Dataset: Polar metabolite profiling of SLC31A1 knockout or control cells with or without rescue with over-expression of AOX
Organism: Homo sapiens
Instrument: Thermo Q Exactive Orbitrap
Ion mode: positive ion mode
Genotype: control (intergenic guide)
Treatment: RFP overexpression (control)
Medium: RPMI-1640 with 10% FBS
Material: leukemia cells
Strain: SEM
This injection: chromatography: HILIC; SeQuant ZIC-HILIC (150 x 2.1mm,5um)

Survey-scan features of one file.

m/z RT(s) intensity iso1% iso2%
799.632 104 1.8e5 - -
729.587 104 1.7e5 - -
78.285 104 1.6e5 - -
384.294 104 1.4e5 - -
101.060 104 1.3e5 - -
783.599 104 1.1e5 - -
370.279 104 6.6e4 - -
358.367 105 1.9e5 - -
326.253 105 1.5e5 - -
482.323 105 1.2e5 - -
175.148 105 1.1e5 - -
87.623 107 3.3e5 - -
791.619 107 2.7e5 - -
295.211 107 2.1e5 - -
123.080 107 1.3e5 - -
510.392 107 1.2e5 - -
207.159 107 1.1e5 - -
508.376 107 1.0e5 - -
254.211 107 8.9e4 - -
722.592 107 7.7e4 - -
813.542 107 6.2e4 - -
150.027 107 6.0e4 - -
608.388 108 9.8e4 - -
510.356 108 7.1e4 - -
312.115 108 6.7e4 - -
476.004 110 8.6e4 - -
242.175 110 6.0e4 - -
181.122 110 5.2e4 - -
781.586 111 1.5e5 - -
776.602 111 1.2e5 - -
482.360 111 8.8e4 - -
91.054 111 7.2e4 - -
816.638 113 2.6e5 - -
824.647 113 1.9e5 53 -
87.735 113 1.9e5 - -
730.570 113 1.7e5 - -
274.274 113 1.4e5 - -
842.653 113 1.3e5 - -
520.333 113 1.1e5 - -
329.243 113 1.1e5 - -
802.622 113 9.8e4 - -
285.094 113 8.8e4 - -
564.357 113 8.6e4 - -
786.518 113 8.4e4 - -
800.645 113 8.3e4 - -
810.675 113 8.0e4 - -
972.727 113 7.4e4 - -
87.063 113 7.2e4 - -
292.110 113 6.8e4 - -
760.485 113 4.9e4 - -
811.663 114 2.0e5 - -
432.279 114 1.6e5 - -
476.306 114 1.5e5 - -
702.535 114 1.2e5 - -
306.125 114 1.0e5 - -
211.169 116 1.6e5 - -
501.115 116 1.6e5 - -
337.102 116 1.0e5 - -
380.166 116 9.7e4 - -
278.094 116 7.7e4 - -
193.159 117 1.6e5 - -
177.074 117 1.0e5 - -
817.644 117 9.4e4 - -
161.165 117 6.3e4 - -
237.185 117 5.0e4 - -
240.196 117 4.7e4 - -
517.330 119 7.7e4 - -
814.683 120 2.0e5 - -
352.132 120 1.9e5 - -
378.986 120 1.3e5 - -
217.107 120 7.6e4 - -
272.186 120 4.9e4 - -
356.013 122 1.5e5 - -
473.082 122 1.4e5 - -
250.063 122 1.4e5 - -
393.158 122 1.4e5 - -
373.232 122 1.2e5 - -
373.061 122 7.0e4 - -
864.570 122 5.2e4 - -
179.064 122 4.9e4 - -
357.087 123 2.1e5 - -
163.133 123 1.6e5 - -
380.036 123 1.0e5 - -
241.170 123 8.0e4 - -
216.196 125 1.7e5 - -
450.321 125 8.1e4 - -
181.159 125 6.6e4 - -
227.164 125 4.7e4 - -
225.196 125 4.3e4 - -
266.139 125 3.7e4 - -
229.180 125 3.5e4 - -
348.064 126 3.5e5 - -
198.185 126 2.1e5 - -
309.126 126 2.1e5 - -
180.175 126 1.4e5 - -
432.309 126 6.5e4 - -
223.118 126 4.1e4 - -
403.304 126 4.1e4 - -
228.159 126 3.9e4 - -
237.170 128 1.9e5 - -
163.148 128 8.3e4 - -
270.170 128 8.2e4 - -
517.121 128 7.6e4 - -
241.155 128 5.7e4 - -
247.088 128 5.4e4 - -
186.149 128 5.3e4 - -
870.687 128 4.8e4 - -
158.118 128 4.8e4 - -
243.207 128 4.5e4 - -
302.243 129 1.3e5 - -
180.102 129 1.1e5 - -
468.974 129 9.1e4 - -
183.102 129 8.1e4 - -
266.173 129 5.3e4 - -
193.144 131 2.5e5 - -
388.253 131 1.8e5 - -
236.047 131 1.3e5 - -
343.294 131 1.1e5 - -
286.249 131 9.4e4 - -
210.170 131 7.4e4 - -
207.124 131 7.3e4 - -
297.134 131 6.1e4 - -
866.655 131 4.2e4 - -
344.227 132 2.6e5 - -
214.180 132 2.3e5 - -
230.175 132 1.9e5 - -
427.094 132 1.7e5 - -
249.135 132 1.5e5 - -
516.008 132 1.1e5 - -
451.062 132 1.0e5 - -
156.138 132 9.4e4 - -
815.689 132 8.2e4 - -
721.502 132 7.9e4 - -
223.154 132 7.2e4 - -
310.110 132 5.9e4 - -
251.176 132 5.7e4 - -
843.657 132 5.4e4 - -
260.186 132 5.3e4 - -
158.081 132 5.3e4 - -
349.067 132 5.2e4 - -
327.201 132 4.8e4 - -
219.113 132 4.7e4 - -
813.678 134 3.5e5 - -
219.057 134 7.1e4 - -
203.062 134 5.2e4 - -
184.170 134 4.8e4 - -
165.102 134 3.9e4 - -
802.663 134 3.6e4 - -
300.201 135 2.7e5 - -
283.175 135 1.9e5 - -
400.242 135 1.8e5 - -
166.050 135 1.4e5 - -
310.248 135 9.9e4 - -
357.237 135 8.3e4 - -
270.103 135 7.4e4 - -
240.143 135 6.7e4 - -
156.081 135 6.4e4 - -
209.139 135 6.3e4 - -
787.659 135 5.6e4 - -
452.321 135 4.6e4 - -
198.113 135 4.2e4 - -
325.102 137 3.1e5 24 -
151.087 137 1.4e5 - -
216.123 137 1.3e5 - -
174.149 137 1.3e5 - -
250.119 137 1.1e5 - -
313.967 137 8.2e4 - -
302.196 137 7.0e4 - -
870.989 137 6.9e4 - -
227.103 137 6.3e4 - -
290.269 137 5.6e4 - -
404.074 138 2.1e5 - -
198.149 138 1.9e5 - -
528.180 138 1.9e5 - -
365.008 138 1.7e5 - -
446.992 138 1.6e5 - -
196.097 138 1.5e5 - -
367.004 138 1.3e5 - -
133.076 138 1.0e5 - -
462.966 138 9.7e4 - -
216.159 138 9.4e4 - -
818.635 138 6.7e4 - -
220.072 138 6.1e4 - -
361.050 138 5.9e4 - -
177.066 138 5.8e4 - -
136.076 138 5.7e4 - -
261.087 138 5.4e4 - -
170.154 138 4.3e4 - -
150.027 138 3.6e4 - -
439.027 140 1.1e5 - -
461.009 140 1.1e5 - -
355.171 140 8.1e4 - -
343.039 140 6.2e4 - -
421.016 140 5.6e4 - -
398.046 140 4.9e4 - -
707.028 140 4.7e4 - -
568.990 141 1.1e5 - -
437.046 141 8.7e4 - -
160.133 141 5.1e4 - -
186.113 141 4.3e4 - -
211.046 143 9.2e4 - -
241.082 144 5.8e4 - -
212.149 146 3.0e5 - -
283.030 146 1.8e5 - -
177.112 146 9.0e4 - -
139.123 146 8.6e4 - -
210.013 146 6.0e4 - -
222.053 146 5.5e4 - -
152.107 146 4.8e4 - -
186.149 146 4.5e4 - -
356.254 146 3.7e4 - -
208.016 147 1.8e5 - -
214.108 147 1.4e5 - -
199.097 147 7.1e4 - -
169.134 147 5.1e4 - -
120.068 149 1.2e5 - -
136.063 149 1.1e5 - -
172.097 149 8.4e4 - -
181.026 149 7.4e4 - -
252.189 149 3.8e4 - -
173.129 149 3.6e4 - -
234.149 149 3.5e4 - -
135.055 149 3.3e4 - -
431.035 150 3.5e5 - -
168.079 150 7.1e4 - -
124.076 150 6.6e4 - -
167.074 150 6.1e4 - -
341.170 150 6.0e4 - -
184.133 150 4.7e4 - -
346.215 150 3.9e4 - -
294.054 152 9.0e4 - -
425.074 152 6.0e4 - -
373.061 152 4.3e4 - -
242.175 152 4.3e4 - -
222.076 152 3.8e4 - -
203.062 153 4.5e4 - -
165.048 153 4.1e4 - -
195.088 153 3.6e4 - -
351.081 155 1.4e5 - -
133.086 155 8.8e4 - -
89.060 155 7.5e4 - -
284.934 155 5.2e4 - -
130.086 157 1.8e5 - -
234.077 157 8.0e4 - -
432.039 157 7.4e4 - -
388.056 157 6.2e4 - -
164.067 157 4.6e4 - -
175.090 157 3.6e4 - -
100.076 158 7.8e4 - -
376.059 158 5.0e4 - -
183.113 158 4.2e4 - -
370.045 158 3.4e4 - -
323.086 160 2.4e5 - -
124.063 160 2.4e5 - -
170.045 160 1.2e5 - -
212.056 160 1.1e5 - -
347.080 160 8.1e4 - -
197.045 160 7.0e4 - -
188.055 160 6.9e4 - -
233.915 160 4.6e4 - -
103.955 160 4.5e4 - -
371.314 160 4.1e4 - -
297.134 160 3.8e4 - -
162.009 160 3.6e4 - -
146.980 161 3.2e5 - -
268.960 161 1.7e5 - -
279.098 161 1.3e5 - -
251.103 161 1.2e5 - -
299.087 161 6.0e4 - -
227.066 161 4.7e4 - -
235.913 161 3.9e4 - -
355.063 163 1.0e5 - -
283.092 163 5.8e4 - -
193.134 163 5.0e4 - -
349.109 163 4.2e4 - -
193.002 163 3.7e4 - -
132.102 163 3.5e4 - -
304.299 164 2.5e5 - -
196.061 164 1.2e5 - -
332.330 164 1.0e5 - -
475.074 164 9.7e4 - -
339.081 164 8.0e4 - -
129.102 164 8.0e4 - -
228.087 164 7.2e4 - -
278.113 164 6.3e4 - -
162.103 164 6.1e4 - -
341.043 164 5.6e4 - -
136.063 164 5.3e4 - -
156.102 164 4.6e4 - -
537.021 164 4.3e4 - -
75.055 164 4.3e4 - -
200.128 164 3.5e4 - -
208.154 166 1.5e5 - -
298.096 166 9.4e4 - -
128.051 166 8.1e4 - -
268.129 166 7.5e4 - -
761.986 166 6.4e4 - -
751.538 166 6.1e4 - -
722.506 166 3.9e4 - -
870.989 167 6.5e4 - -
145.986 167 5.7e4 - -
229.071 167 4.8e4 - -
314.180 167 3.8e4 - -
181.159 167 3.3e4 - -
202.144 167 3.2e4 - -
134.081 169 2.2e5 - -
229.155 169 7.1e4 - -
167.094 169 6.7e4 - -
142.086 169 4.9e4 - -
90.055 169 4.3e4 - -
273.060 170 1.6e5 - -
157.170 170 7.3e4 - -
305.303 170 6.0e4 - -
365.094 170 4.7e4 - -
159.113 170 3.2e4 - -
200.056 172 3.3e5 - -
271.092 172 1.1e5 - -
278.074 172 1.1e5 - -
188.128 172 8.6e4 - -
202.180 172 8.4e4 - -
141.055 172 7.0e4 - -
524.097 172 4.9e4 - -
182.093 172 4.4e4 - -
218.081 172 3.4e4 - -
170.118 173 2.0e5 - -
120.066 173 1.3e5 - -
197.092 173 9.8e4 - -
113.107 173 4.9e4 - -
174.113 173 4.9e4 - -
281.113 173 4.7e4 - -
128.143 173 4.7e4 - -
216.050 173 4.3e4 - -
627.530 173 4.3e4 - -
175.090 173 3.4e4 - -
203.176 173 3.0e4 - -
160.097 175 4.8e4 - -
154.044 175 4.4e4 - -
195.088 175 3.7e4 - -
253.128 175 3.4e4 - -
498.879 176 1.9e5 19 27
239.103 176 1.3e5 - -
142.123 176 7.3e4 - -
157.097 176 6.4e4 - -
255.207 176 3.5e4 - -
141.066 178 1.9e5 - -
192.087 178 1.5e5 - -
170.093 178 8.3e4 - -
158.081 178 7.6e4 - -
171.065 178 3.7e4 - -
369.091 178 3.4e4 - -
198.076 179 9.1e4 - -
483.908 179 7.4e4 - -
86.060 179 5.5e4 - -
188.092 181 2.2e5 - -
297.107 181 2.0e5 18 -
218.102 181 1.8e5 - -
243.112 181 1.3e5 - -
159.076 181 1.2e5 - -
240.087 181 7.9e4 - -
472.914 181 7.7e4 - -
340.113 181 7.3e4 - -
172.116 181 6.6e4 - -
215.139 181 6.3e4 - -
96.044 181 4.6e4 - -
501.115 181 3.8e4 - -
162.076 182 3.4e5 - -
246.170 182 1.5e5 - -
303.070 182 1.5e5 - -
136.087 182 1.2e5 - -
900.854 182 8.1e4 - -
906.895 182 7.8e4 - -
484.900 182 7.6e4 - -
140.071 182 6.6e4 - -
253.082 182 6.4e4 - -
128.071 182 6.3e4 - -
295.092 182 4.9e4 - -
167.095 182 4.7e4 - -
926.820 182 4.6e4 - -
250.093 182 4.0e4 - -
736.572 182 4.0e4 - -
258.097 182 4.0e4 - -
559.996 182 3.9e4 - -
910.845 184 3.0e5 - -
279.058 184 1.8e5 - -
532.015 184 7.8e4 - -
154.086 184 5.1e4 - -
184.084 184 4.9e4 - -
246.097 184 4.6e4 - -
116.071 184 4.2e4 - -
163.148 185 4.9e4 - -
278.145 185 4.8e4 - -
905.890 187 2.3e5 - -
594.041 187 2.3e5 31 -
894.846 187 2.0e5 41 36
156.066 187 1.6e5 - -
329.097 187 7.2e4 - -
206.102 187 5.9e4 - -
84.044 187 5.5e4 - -
187.071 187 4.0e4 - -
271.045 188 3.3e5 12 -
